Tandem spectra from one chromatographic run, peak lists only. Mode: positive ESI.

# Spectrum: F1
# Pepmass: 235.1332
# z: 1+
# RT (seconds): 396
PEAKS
    [57.0701, 13]
    [86.0963, 12]
    [101.0597, 7]
    [133.1010, 6]
    [151.0756, 9]
    [161.0596, 7]
    [162.0669, 8]
    [167.1075, 4]
    [179.0704, 7]
    [195.1595, 5]
    [235.1325, 100]

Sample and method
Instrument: Q Exactive
Sample: run type: blank
Dataset: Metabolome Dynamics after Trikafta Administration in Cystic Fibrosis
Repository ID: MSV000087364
